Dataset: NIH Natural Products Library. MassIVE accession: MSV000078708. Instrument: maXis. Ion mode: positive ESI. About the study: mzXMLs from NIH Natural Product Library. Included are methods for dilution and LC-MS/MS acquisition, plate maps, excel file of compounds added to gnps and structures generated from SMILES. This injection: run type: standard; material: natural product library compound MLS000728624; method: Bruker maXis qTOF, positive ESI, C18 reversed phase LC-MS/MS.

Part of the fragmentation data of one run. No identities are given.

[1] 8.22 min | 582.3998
-----
<155.068, 10>
<161.093, 12>
<184.895, 13>
<225.875, 10>
<243.948, 9>
<255.234, 10>
<265.970, 14>
<269.889, 11>
<282.289, 12>
<295.177, 13>
<311.309, 9>
<334.866, 10>
<388.322, 9>
<404.080, 10>
<413.322, 11>
<509.277, 10>
<555.271, 9>
<558.756, 10>
<579.363, 11>
<579.433, 9>
<580.536, 9>
<582.400, 100>
-----

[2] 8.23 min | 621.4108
-----
<102.093, 10>
<107.969, 10>
<158.967, 14>
<184.890, 10>
<191.170, 11>
<197.087, 10>
<213.004, 9>
<233.181, 10>
<240.961, 10>
<245.063, 8>
<287.152, 12>
<315.163, 12>
<336.901, 10>
<357.993, 12>
<469.208, 13>
<565.306, 10>
<595.185, 9>
<618.621, 10>
<619.352, 10>
<619.414, 20>
<619.454, 22>
<621.419, 100>
-----

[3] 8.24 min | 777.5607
-----
<124.089, 11>
<221.078, 11>
<225.035, 8>
<226.980, 8>
<265.971, 10>
<266.963, 9>
<271.162, 10>
<281.106, 12>
<283.283, 11>
<284.809, 8>
<303.163, 8>
<304.978, 8>
<337.149, 11>
<385.225, 8>
<407.253, 10>
<442.364, 12>
<514.540, 9>
<606.390, 8>
<626.551, 9>
<745.501, 8>
<775.544, 9>
<777.571, 100>
-----

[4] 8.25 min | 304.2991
-----
<113.056, 33>
<119.088, 50>
<149.001, 26>
<174.967, 34>
<195.987, 45>
<212.241, 53>
<213.249, 40>
<214.887, 17>
<226.141, 49>
<237.774, 5>
<275.162, 41>
<302.176, 13>
<304.296, 100>
-----

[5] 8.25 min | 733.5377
-----
<129.984, 5>
<156.137, 6>
<158.058, 5>
<158.966, 4>
<185.058, 5>
<226.951, 5>
<250.192, 5>
<353.806, 5>
<397.017, 5>
<420.314, 4>
<460.129, 4>
<478.317, 4>
<541.267, 5>
<552.334, 4>
<559.339, 5>
<626.964, 5>
<663.307, 6>
<666.540, 5>
<689.438, 5>
<713.146, 5>
<731.427, 7>
<733.542, 100>
-----

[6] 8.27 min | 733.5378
-----
<129.988, 5>
<158.134, 8>
<158.968, 7>
<163.080, 7>
<226.948, 7>
<251.135, 6>
<257.930, 6>
<281.180, 5>
<287.969, 5>
<293.869, 5>
<325.187, 7>
<340.248, 5>
<365.203, 6>
<380.711, 5>
<399.217, 10>
<399.281, 6>
<423.310, 6>
<512.372, 8>
<635.626, 7>
<688.422, 6>
<719.000, 6>
<733.544, 100>
-----

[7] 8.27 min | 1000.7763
-----
<333.196, 6>
<338.341, 6>
<363.171, 7>
<383.140, 7>
<439.204, 23>
<440.214, 14>
<494.103, 6>
<495.265, 100>
<496.268, 37>
<497.279, 6>
<526.697, 6>
<551.329, 73>
<552.329, 34>
<553.340, 6>
<568.883, 6>
<607.394, 66>
<608.018, 6>
<608.392, 44>
<609.406, 13>
<663.450, 69>
<664.458, 22>
<940.544, 6>
-----

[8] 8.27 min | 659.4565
-----
<223.141, 45>
<252.872, 30>
<269.151, 23>
<278.146, 28>
<307.210, 26>
<334.143, 26>
<381.278, 50>
<383.139, 30>
<439.208, 39>
<443.327, 36>
<465.334, 46>
<495.265, 38>
<549.330, 28>
<550.354, 26>
<551.328, 59>
<577.452, 27>
<599.446, 52>
<600.445, 29>
<601.443, 26>
<607.388, 24>
<657.386, 27>
<659.463, 100>
-----

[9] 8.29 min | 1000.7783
-----
<201.008, 6>
<337.113, 7>
<341.259, 6>
<360.388, 6>
<383.142, 11>
<391.898, 7>
<412.965, 6>
<439.205, 18>
<440.212, 8>
<495.267, 100>
<496.271, 18>
<497.276, 9>
<498.283, 8>
<551.329, 60>
<552.333, 18>
<553.356, 7>
<607.389, 69>
<608.388, 29>
<609.408, 8>
<663.453, 74>
<664.453, 34>
<669.294, 5>
-----

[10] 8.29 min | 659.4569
-----
<223.149, 70>
<225.078, 63>
<252.869, 44>
<269.155, 48>
<327.080, 40>
<353.218, 41>
<382.273, 39>
<383.140, 38>
<437.213, 40>
<439.198, 36>
<444.342, 29>
<459.958, 31>
<495.263, 90>
<549.340, 53>
<551.329, 58>
<552.317, 39>
<566.379, 29>
<600.448, 37>
<601.446, 46>
<602.457, 29>
<608.390, 37>
<659.464, 100>
-----

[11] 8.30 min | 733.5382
-----
<158.963, 27>
<184.893, 21>
<215.158, 20>
<241.907, 19>
<255.945, 21>
<282.814, 21>
<307.855, 22>
<341.107, 22>
<371.171, 22>
<386.871, 21>
<390.827, 24>
<454.184, 22>
<469.302, 27>
<495.147, 20>
<582.271, 19>
<648.378, 27>
<688.541, 21>
<689.449, 21>
<694.450, 21>
<730.522, 25>
<730.959, 20>
<733.536, 100>
-----

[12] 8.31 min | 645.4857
-----
<144.175, 5>
<147.117, 5>
<148.091, 4>
<156.984, 5>
<163.069, 4>
<184.879, 4>
<247.044, 4>
<283.262, 5>
<357.147, 5>
<371.159, 4>
<372.170, 5>
<409.473, 4>
<490.586, 4>
<527.368, 5>
<536.770, 4>
<561.387, 4>
<616.714, 5>
<641.922, 4>
<642.398, 6>
<643.418, 8>
<643.486, 5>
<645.489, 100>
-----

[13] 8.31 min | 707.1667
-----
<149.047, 13>
<225.051, 10>
<255.127, 8>
<265.965, 8>
<282.054, 10>
<294.950, 9>
<353.263, 10>
<357.079, 8>
<375.184, 8>
<439.191, 13>
<495.258, 29>
<496.270, 24>
<551.325, 14>
<552.178, 8>
<552.337, 11>
<565.176, 8>
<607.383, 16>
<623.415, 10>
<670.491, 8>
<674.467, 9>
<705.480, 23>
<707.163, 100>
-----

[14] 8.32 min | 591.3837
-----
<141.115, 15>
<149.059, 27>
<177.058, 15>
<193.049, 24>
<194.133, 15>
<204.202, 16>
<211.060, 21>
<285.134, 16>
<309.124, 15>
<310.309, 17>
<320.879, 16>
<333.072, 14>
<371.696, 15>
<386.209, 15>
<419.249, 15>
<479.267, 30>
<480.268, 20>
<481.275, 30>
<487.331, 14>
<535.311, 22>
<589.394, 27>
<591.386, 100>
-----

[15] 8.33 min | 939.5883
-----
<107.087, 2>
<163.116, 2>
<185.133, 2>
<200.096, 2>
<203.140, 3>
<205.125, 2>
<219.176, 12>
<256.974, 2>
<277.187, 3>
<416.185, 2>
<464.897, 2>
<618.382, 2>
<631.405, 4>
<640.408, 2>
<661.408, 4>
<662.429, 3>
<664.411, 2>
<685.453, 2>
<718.588, 2>
<924.746, 2>
<937.671, 3>
<939.594, 100>
-----

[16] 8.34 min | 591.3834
-----
<166.051, 13>
<191.180, 12>
<193.050, 16>
<196.841, 11>
<213.078, 10>
<214.077, 11>
<263.133, 11>
<309.121, 10>
<309.329, 10>
<310.322, 9>
<381.297, 10>
<460.724, 10>
<479.261, 31>
<481.275, 10>
<531.380, 11>
<535.322, 15>
<577.521, 11>
<588.343, 11>
<589.373, 11>
<589.428, 20>
<589.872, 10>
<591.387, 100>
-----

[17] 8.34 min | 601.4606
-----
<165.068, 6>
<200.871, 8>
<233.141, 8>
<266.044, 6>
<270.991, 6>
<283.256, 6>
<315.331, 8>
<322.171, 6>
<366.211, 5>
<367.160, 7>
<376.192, 6>
<412.228, 6>
<437.210, 6>
<472.718, 6>
<507.320, 6>
<553.359, 6>
<555.331, 6>
<575.471, 6>
<598.885, 13>
<599.453, 6>
<599.542, 6>
<601.465, 100>
-----

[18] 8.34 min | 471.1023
-----
<116.053, 81>
<117.050, 30>
<128.159, 18>
<129.991, 22>
<158.178, 25>
<158.965, 15>
<172.116, 100>
<173.115, 21>
<184.890, 20>
<207.979, 25>
<208.084, 21>
<211.010, 15>
<234.032, 19>
<240.241, 14>
<268.028, 20>
<269.058, 17>
<270.019, 16>
<286.030, 15>
<403.267, 20>
<439.243, 15>
<468.332, 14>
<469.386, 59>
-----

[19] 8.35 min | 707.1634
-----
<173.043, 33>
<284.232, 40>
<286.016, 35>
<383.146, 34>
<384.159, 40>
<439.200, 93>
<495.197, 38>
<495.261, 69>
<495.372, 31>
<551.324, 100>
<551.376, 35>
<552.328, 69>
<589.811, 36>
<607.385, 72>
<608.380, 47>
<619.387, 31>
<663.450, 79>
<704.524, 32>
<704.567, 33>
<704.979, 40>
<705.457, 63>
<705.509, 84>
-----

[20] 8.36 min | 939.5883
-----
<158.967, 4>
<175.091, 4>
<219.177, 8>
<220.180, 3>
<237.163, 4>
<273.162, 4>
<275.116, 3>
<277.175, 6>
<301.182, 7>
<472.256, 3>
<615.175, 4>
<631.390, 4>
<631.446, 4>
<639.430, 5>
<661.415, 9>
<662.407, 5>
<685.448, 6>
<710.836, 4>
<729.084, 4>
<748.188, 3>
<937.672, 4>
<939.591, 100>
-----

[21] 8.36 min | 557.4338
-----
<181.123, 6>
<194.869, 10>
<199.129, 6>
<218.924, 5>
<252.879, 6>
<275.773, 6>
<276.186, 5>
<293.163, 7>
<315.884, 5>
<326.959, 7>
<357.124, 6>
<427.654, 6>
<433.278, 7>
<470.359, 6>
<477.447, 6>
<500.427, 5>
<515.458, 8>
<531.179, 6>
<554.361, 7>
<554.858, 7>
<555.371, 6>
<557.440, 100>
-----

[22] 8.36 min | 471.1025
-----
<116.054, 60>
<128.148, 12>
<129.988, 12>
<151.086, 13>
<152.934, 11>
<170.199, 19>
<172.117, 100>
<173.123, 40>
<182.890, 11>
<184.893, 11>
<197.974, 11>
<208.086, 12>
<286.037, 13>
<331.176, 11>
<356.064, 13>
<369.869, 10>
<385.237, 10>
<418.207, 13>
<457.525, 10>
<460.467, 11>
<469.318, 20>
<469.385, 24>
-----

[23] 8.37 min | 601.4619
-----
<124.127, 17>
<157.107, 14>
<158.968, 19>
<171.007, 14>
<192.068, 14>
<206.015, 16>
<226.948, 16>
<256.238, 15>
<296.286, 15>
<311.291, 15>
<329.244, 15>
<361.258, 16>
<367.191, 16>
<381.216, 15>
<405.292, 16>
<459.421, 15>
<470.355, 17>
<545.377, 16>
<597.518, 14>
<598.404, 52>
<599.376, 31>
<601.468, 100>
-----

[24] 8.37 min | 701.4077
-----
<113.059, 28>
<140.905, 34>
<158.964, 56>
<188.070, 34>
<190.175, 49>
<224.039, 26>
<226.947, 100>
<227.958, 26>
<294.948, 26>
<301.212, 26>
<306.311, 26>
<311.302, 26>
<410.296, 27>
<589.397, 29>
<599.894, 31>
<618.472, 31>
<619.076, 36>
<642.453, 31>
<660.307, 26>
<664.419, 29>
<685.438, 29>
<701.410, 64>
-----

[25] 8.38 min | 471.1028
-----
<113.920, 12>
<116.054, 42>
<118.050, 14>
<128.961, 10>
<129.148, 12>
<130.150, 12>
<145.090, 10>
<172.003, 11>
<172.119, 36>
<174.116, 12>
<197.985, 14>
<218.765, 9>
<224.886, 14>
<227.953, 10>
<234.030, 10>
<251.081, 12>
<252.038, 11>
<355.160, 12>
<442.349, 11>
<464.886, 11>
<469.229, 12>
<469.391, 100>
-----

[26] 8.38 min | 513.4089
-----
<135.003, 4>
<158.963, 4>
<169.162, 5>
<172.115, 6>
<174.014, 6>
<175.131, 5>
<184.879, 10>
<195.170, 5>
<216.938, 4>
<220.098, 4>
<226.959, 6>
<331.868, 4>
<351.781, 4>
<387.397, 5>
<408.807, 6>
<411.233, 4>
<424.803, 5>
<426.709, 5>
<481.881, 5>
<507.259, 6>
<510.867, 7>
<513.413, 100>
-----

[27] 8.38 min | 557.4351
-----
<158.966, 10>
<202.976, 12>
<216.923, 11>
<269.879, 9>
<288.294, 9>
<311.281, 12>
<315.767, 12>
<371.199, 11>
<380.106, 11>
<419.182, 9>
<421.160, 10>
<466.733, 9>
<471.345, 11>
<554.315, 11>
<554.390, 16>
<554.892, 20>
<555.357, 9>
<555.389, 11>
<555.436, 10>
<555.666, 9>
<555.872, 12>
<557.439, 100>
-----

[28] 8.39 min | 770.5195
-----
<108.082, 100>
<109.078, 22>
<158.963, 22>
<165.988, 10>
<207.168, 10>
<226.955, 58>
<243.138, 11>
<277.157, 11>
<284.162, 10>
<286.158, 16>
<315.135, 11>
<316.151, 11>
<346.182, 10>
<438.306, 11>
<453.249, 12>
<486.300, 11>
<660.370, 10>
<686.451, 17>
<712.500, 12>
<714.532, 16>
<715.533, 13>
<766.552, 10>
-----

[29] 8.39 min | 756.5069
-----
<226.958, 14>
<246.151, 12>
<333.157, 12>
<387.198, 11>
<419.235, 14>
<424.278, 13>
<432.236, 11>
<473.175, 13>
<534.377, 13>
<555.131, 12>
<574.319, 11>
<656.316, 13>
<685.442, 85>
<686.434, 64>
<687.440, 44>
<695.362, 12>
<696.349, 33>
<711.373, 30>
<712.382, 100>
<712.468, 12>
<713.379, 44>
<714.385, 14>
-----

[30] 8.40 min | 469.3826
-----
<113.010, 6>
<116.026, 5>
<116.053, 24>
<117.061, 6>
<127.898, 5>
<129.987, 5>
<172.089, 6>
<172.117, 40>
<173.117, 5>
<208.891, 7>
<210.000, 5>
<237.974, 7>
<267.078, 5>
<269.033, 7>
<270.327, 7>
<286.034, 6>
<296.016, 5>
<326.215, 4>
<409.044, 6>
<452.245, 4>
<467.360, 5>
<469.389, 100>
-----

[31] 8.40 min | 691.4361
-----
<177.091, 28>
<205.089, 58>
<223.098, 20>
<226.955, 19>
<233.080, 29>
<251.092, 100>
<252.100, 19>
<269.110, 33>
<325.162, 25>
<347.155, 26>
<519.298, 22>
<520.320, 17>
<579.323, 16>
<631.420, 70>
<632.427, 22>
<687.444, 51>
<688.454, 98>
<689.472, 46>
<689.487, 31>
<689.507, 42>
<689.517, 44>
<691.443, 81>
-----

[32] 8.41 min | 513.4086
-----
<128.954, 14>
<153.091, 13>
<158.968, 21>
<172.115, 35>
<184.902, 22>
<187.130, 15>
<204.001, 15>
<259.114, 21>
<284.115, 24>
<290.820, 18>
<312.156, 16>
<313.970, 19>
<365.313, 26>
<368.241, 16>
<404.196, 15>
<429.987, 22>
<470.347, 14>
<478.257, 19>
<510.828, 15>
<511.332, 12>
<511.385, 17>
<513.414, 100>
-----

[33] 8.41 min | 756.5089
-----
<226.955, 17>
<266.200, 11>
<274.199, 10>
<308.115, 12>
<308.884, 10>
<342.150, 11>
<388.235, 12>
<418.086, 11>
<424.438, 13>
<463.299, 13>
<472.265, 11>
<552.302, 11>
<685.438, 64>
<686.440, 63>
<687.441, 25>
<696.357, 38>
<697.377, 15>
<711.382, 51>
<712.383, 100>
<713.379, 58>
<714.391, 14>
<715.403, 17>
-----

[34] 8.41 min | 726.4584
-----
<685.438, 100>
<686.441, 48>
<687.447, 12>
<688.447, 1>
-----

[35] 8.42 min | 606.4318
-----
<171.116, 33>
<177.109, 34>
<184.890, 39>
<216.147, 40>
<262.144, 34>
<299.154, 34>
<311.172, 34>
<322.187, 35>
<324.173, 42>
<357.199, 37>
<429.282, 34>
<468.286, 34>
<495.268, 33>
<496.291, 33>
<546.405, 35>
<563.386, 33>
<571.355, 34>
<603.401, 100>
<603.483, 46>
<603.532, 34>
<603.855, 38>
<604.419, 41>
-----

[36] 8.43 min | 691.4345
-----
<161.100, 12>
<177.091, 15>
<187.076, 31>
<205.086, 66>
<223.096, 15>
<224.103, 13>
<233.081, 40>
<234.085, 12>
<244.135, 12>
<251.093, 100>
<252.097, 19>
<269.102, 22>
<347.149, 15>
<519.297, 13>
<577.363, 14>
<579.314, 12>
<631.421, 33>
<632.426, 16>
<687.441, 27>
<688.445, 94>
<689.509, 28>
<691.440, 72>
-----

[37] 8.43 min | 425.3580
-----
<98.973, 8>
<135.001, 16>
<184.889, 14>
<185.890, 5>
<191.018, 16>
<202.901, 17>
<264.054, 11>
<297.039, 11>
<309.282, 11>
<311.305, 13>
<357.142, 9>
<367.030, 14>
<373.225, 13>
<385.439, 7>
<393.282, 9>
<407.173, 10>
<425.358, 100>
-----

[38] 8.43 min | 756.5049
-----
<148.113, 10>
<232.148, 10>
<282.279, 10>
<381.165, 10>
<387.206, 20>
<409.200, 13>
<428.196, 10>
<457.741, 10>
<471.248, 10>
<507.118, 10>
<597.103, 13>
<631.397, 10>
<685.435, 74>
<686.434, 35>
<687.442, 26>
<695.335, 11>
<696.355, 47>
<711.374, 29>
<712.237, 12>
<712.384, 100>
<713.390, 43>
<754.525, 15>
-----

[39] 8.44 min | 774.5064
-----
<108.081, 100>
<109.079, 33>
<142.949, 19>
<215.108, 28>
<259.107, 20>
<266.044, 19>
<270.143, 21>
<288.163, 25>
<295.109, 27>
<296.131, 21>
<296.899, 19>
<334.174, 21>
<542.335, 20>
<542.380, 29>
<553.325, 19>
<654.489, 25>
<686.446, 19>
<707.359, 22>
<750.492, 19>
<772.028, 21>
<772.510, 26>
<774.508, 91>
-----

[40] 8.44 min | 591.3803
-----
<121.072, 35>
<137.060, 36>
<149.043, 37>
<152.078, 37>
<184.892, 44>
<186.887, 35>
<200.231, 34>
<211.061, 100>
<226.949, 32>
<252.882, 42>
<287.020, 34>
<293.173, 38>
<303.145, 34>
<328.345, 32>
<479.259, 76>
<480.276, 63>
<531.351, 59>
<554.857, 39>
<588.555, 51>
<588.840, 38>
<589.423, 64>
<589.526, 34>
-----

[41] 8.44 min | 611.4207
-----
<129.981, 10>
<184.890, 10>
<184.992, 9>
<227.195, 9>
<241.916, 9>
<255.224, 12>
<271.126, 13>
<275.039, 13>
<283.265, 23>
<284.255, 12>
<326.965, 10>
<483.786, 9>
<519.332, 10>
<552.965, 13>
<564.391, 9>
<567.355, 9>
<601.942, 9>
<608.420, 10>
<609.302, 9>
<609.351, 12>
<609.677, 9>
<611.422, 100>
-----

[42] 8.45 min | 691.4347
-----
<159.080, 14>
<161.097, 20>
<177.090, 13>
<187.077, 43>
<188.083, 12>
<189.092, 17>
<205.087, 48>
<215.067, 20>
<223.095, 13>
<233.082, 40>
<234.087, 14>
<251.092, 85>
<269.104, 40>
<407.161, 12>
<519.293, 12>
<571.400, 22>
<631.417, 23>
<632.420, 27>
<687.439, 39>
<688.449, 68>
<689.501, 21>
<691.441, 100>
-----

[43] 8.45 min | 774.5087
-----
<108.084, 56>
<109.079, 91>
<116.106, 26>
<129.987, 33>
<217.098, 23>
<231.103, 23>
<233.123, 35>
<242.162, 41>
<261.160, 35>
<270.152, 26>
<277.102, 32>
<277.124, 26>
<288.156, 45>
<305.171, 26>
<334.166, 34>
<370.200, 25>
<425.857, 24>
<479.258, 23>
<542.373, 40>
<602.376, 29>
<715.499, 27>
<774.515, 100>
-----

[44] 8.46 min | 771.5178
-----
<108.081, 100>
<109.008, 11>
<109.077, 52>
<153.052, 11>
<159.111, 12>
<226.954, 28>
<242.155, 17>
<306.203, 11>
<314.146, 18>
<334.164, 18>
<375.926, 14>
<430.223, 12>
<473.072, 15>
<545.340, 11>
<551.324, 15>
<601.337, 11>
<602.367, 28>
<663.456, 11>
<685.437, 28>
<687.452, 13>
<714.494, 13>
<715.492, 14>
-----

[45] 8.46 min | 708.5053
-----
<129.986, 33>
<216.922, 51>
<234.901, 35>
<301.066, 35>
<331.067, 33>
<356.142, 39>
<379.209, 37>
<439.203, 87>
<440.213, 100>
<491.288, 36>
<495.268, 70>
<496.275, 35>
<551.330, 75>
<552.326, 37>
<608.394, 35>
<663.445, 75>
<669.473, 38>
<687.460, 56>
<705.494, 50>
<705.536, 51>
<706.269, 36>
<706.460, 67>
-----

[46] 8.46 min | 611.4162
-----
<132.985, 16>
<155.033, 16>
<172.133, 17>
<183.054, 14>
<184.887, 18>
<205.088, 17>
<208.974, 14>
<226.953, 21>
<237.016, 15>
<285.003, 15>
<291.893, 15>
<294.900, 15>
<299.077, 15>
<355.073, 18>
<356.075, 19>
<373.172, 20>
<529.386, 15>
<565.328, 15>
<609.172, 14>
<609.334, 35>
<609.386, 24>
<611.425, 100>
-----

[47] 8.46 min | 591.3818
-----
<128.949, 29>
<140.084, 31>
<149.057, 40>
<175.038, 33>
<184.888, 54>
<211.063, 33>
<213.076, 30>
<241.220, 30>
<283.270, 34>
<294.182, 36>
<309.335, 30>
<385.201, 33>
<418.223, 31>
<420.248, 55>
<473.372, 32>
<475.353, 36>
<525.273, 41>
<532.367, 30>
<554.398, 48>
<556.814, 36>
<588.568, 45>
<589.405, 100>
-----

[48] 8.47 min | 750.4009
-----
<147.115, 3>
<269.096, 2>
<317.055, 3>
<333.073, 3>
<387.214, 6>
<431.120, 2>
<487.187, 4>
<631.415, 3>
<633.430, 2>
<653.315, 6>
<655.311, 3>
<685.436, 8>
<686.442, 4>
<693.352, 19>
<694.349, 7>
<695.347, 12>
<696.356, 5>
<709.381, 100>
<710.386, 58>
<711.383, 56>
<712.381, 28>
<713.385, 4>
-----

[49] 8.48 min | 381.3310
-----
<107.968, 100>
<111.045, 24>
<116.047, 36>
<177.085, 28>
<184.890, 29>
<199.959, 36>
<214.252, 35>
<289.149, 56>
<335.143, 37>
<340.355, 37>
<365.104, 28>
<379.186, 33>
<379.287, 32>
-----

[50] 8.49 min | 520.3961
-----
<149.094, 23>
<150.092, 25>
<159.091, 24>
<181.129, 26>
<184.893, 21>
<191.102, 28>
<209.119, 20>
<222.107, 24>
<232.006, 22>
<250.143, 100>
<261.889, 20>
<270.310, 22>
<296.160, 30>
<297.157, 23>
<337.186, 24>
<369.207, 21>
<377.143, 26>
<392.324, 24>
<408.259, 40>
<488.329, 25>
<518.372, 62>
<518.812, 22>
-----

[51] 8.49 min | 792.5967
-----
<130.066, 15>
<130.161, 100>
<131.146, 13>
<133.065, 13>
<189.092, 14>
<215.092, 11>
<226.955, 27>
<233.074, 15>
<265.962, 12>
<489.345, 12>
<495.261, 19>
<568.314, 13>
<607.390, 15>
<618.424, 15>
<686.452, 14>
<709.367, 12>
<730.496, 14>
<787.529, 13>
<788.703, 13>
<789.534, 13>
<789.549, 14>
<790.541, 20>
-----

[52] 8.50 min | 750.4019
-----
<315.058, 3>
<331.147, 3>
<332.158, 2>
<333.070, 3>
<387.207, 5>
<471.150, 2>
<521.242, 2>
<631.428, 3>
<653.324, 5>
<655.318, 3>
<685.437, 7>
<686.441, 4>
<693.346, 20>
<694.353, 6>
<695.350, 7>
<696.352, 3>
<709.381, 100>
<710.387, 47>
<711.381, 49>
<712.382, 13>
<713.370, 4>
<748.532, 2>
-----

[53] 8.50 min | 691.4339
-----
<158.961, 19>
<187.073, 21>
<205.089, 54>
<216.142, 22>
<226.954, 24>
<233.081, 37>
<251.093, 100>
<269.105, 31>
<308.149, 59>
<381.230, 19>
<404.208, 23>
<520.306, 27>
<576.362, 26>
<628.460, 35>
<629.442, 27>
<632.446, 27>
<633.455, 28>
<687.445, 37>
<688.464, 91>
<689.486, 70>
<689.584, 22>
<691.442, 86>
-----

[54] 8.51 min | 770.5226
-----
<108.081, 100>
<109.078, 36>
<131.051, 14>
<149.058, 14>
<167.038, 18>
<226.951, 31>
<242.112, 16>
<254.124, 15>
<289.095, 14>
<383.774, 17>
<388.216, 14>
<389.197, 15>
<421.263, 37>
<425.271, 15>
<438.302, 14>
<477.326, 14>
<486.383, 15>
<665.011, 17>
<686.200, 14>
<686.442, 24>
<768.512, 18>
<770.532, 16>
-----

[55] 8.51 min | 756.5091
-----
<227.079, 9>
<255.935, 9>
<265.956, 11>
<415.680, 8>
<433.113, 8>
<584.383, 14>
<656.322, 9>
<685.441, 21>
<686.445, 11>
<691.430, 9>
<695.348, 11>
<696.354, 36>
<696.887, 8>
<697.368, 18>
<704.986, 10>
<711.379, 43>
<712.080, 9>
<712.381, 100>
<713.389, 40>
<714.383, 18>
<717.075, 8>
<754.075, 11>
-----

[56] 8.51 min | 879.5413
-----
<116.054, 9>
<213.138, 13>
<215.101, 8>
<215.130, 8>
<215.159, 16>
<217.107, 100>
<219.111, 13>
<220.115, 8>
<220.138, 9>
<225.083, 8>
<226.952, 12>
<241.085, 8>
<255.106, 8>
<265.967, 10>
<273.142, 8>
<336.843, 8>
<337.859, 9>
<404.692, 8>
<469.225, 10>
<471.107, 12>
<795.560, 8>
<877.639, 9>
-----

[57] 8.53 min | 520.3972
-----
<107.044, 21>
<121.066, 21>
<128.083, 25>
<134.061, 19>
<160.077, 22>
<161.070, 22>
<163.110, 19>
<167.118, 20>
<169.789, 23>
<190.114, 20>
<191.108, 26>
<192.112, 34>
<208.138, 40>
<232.132, 47>
<233.135, 21>
<247.242, 20>
<250.147, 100>
<278.135, 19>
<296.154, 21>
<518.361, 21>
<518.368, 31>
<518.698, 20>
-----

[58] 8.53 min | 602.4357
-----
<106.074, 9>
<133.066, 46>
<151.075, 9>
<161.061, 48>
<162.065, 9>
<179.072, 37>
<180.075, 8>
<189.055, 33>
<197.084, 9>
<207.067, 58>
<225.078, 100>
<226.081, 23>
<299.150, 13>
<321.131, 17>
<433.256, 31>
<488.305, 10>
<490.304, 17>
<493.278, 63>
<545.383, 92>
<546.388, 21>
<600.427, 15>
<602.439, 30>
-----

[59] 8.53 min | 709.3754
-----
<216.921, 31>
<241.125, 29>
<243.947, 40>
<265.968, 45>
<266.116, 33>
<267.081, 29>
<284.820, 29>
<298.854, 37>
<311.312, 31>
<340.212, 35>
<362.932, 29>
<384.159, 61>
<495.261, 53>
<516.584, 32>
<551.334, 42>
<552.330, 33>
<557.214, 35>
<607.385, 31>
<705.506, 35>
<707.389, 32>
<707.463, 100>
<707.521, 30>
-----

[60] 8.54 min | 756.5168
-----
<225.071, 11>
<228.138, 6>
<246.150, 12>
<274.140, 13>
<303.139, 10>
<317.179, 7>
<320.144, 8>
<358.713, 6>
<447.914, 6>
<515.372, 7>
<584.390, 10>
<585.392, 7>
<686.445, 10>
<687.448, 7>
<695.345, 9>
<696.214, 6>
<696.359, 18>
<696.516, 7>
<711.377, 37>
<712.381, 100>
<713.384, 36>
<714.373, 13>
-----

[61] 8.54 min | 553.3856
-----
<117.954, 7>
<156.989, 10>
<213.009, 15>
<229.222, 10>
<238.087, 10>
<247.054, 8>
<254.035, 11>
<254.238, 9>
<281.066, 10>
<283.259, 7>
<285.915, 9>
<298.355, 8>
<303.152, 7>
<369.214, 10>
<386.382, 11>
<414.272, 8>
<532.174, 10>
<541.127, 8>
<550.630, 37>
<551.358, 14>
<551.636, 27>
<553.392, 100>
-----

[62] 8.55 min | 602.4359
-----
<133.065, 28>
<135.083, 14>
<161.059, 26>
<179.070, 29>
<189.055, 56>
<207.065, 52>
<225.076, 100>
<281.147, 10>
<321.132, 16>
<378.182, 12>
<399.165, 12>
<433.257, 29>
<488.301, 17>
<489.311, 10>
<490.316, 35>
<491.316, 23>
<493.277, 24>
<494.276, 11>
<545.384, 70>
<546.390, 13>
<600.428, 35>
<602.437, 98>
-----

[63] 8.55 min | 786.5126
-----
<122.096, 100>
<124.090, 22>
<226.953, 29>
<227.152, 17>
<243.940, 13>
<254.155, 16>
<272.161, 17>
<282.150, 24>
<300.160, 23>
<305.173, 14>
<318.167, 15>
<346.167, 45>
<364.175, 24>
<531.299, 16>
<552.369, 18>
<614.367, 27>
<615.398, 16>
<726.491, 41>
<727.499, 20>
<728.536, 14>
<729.520, 14>
<786.510, 98>
-----
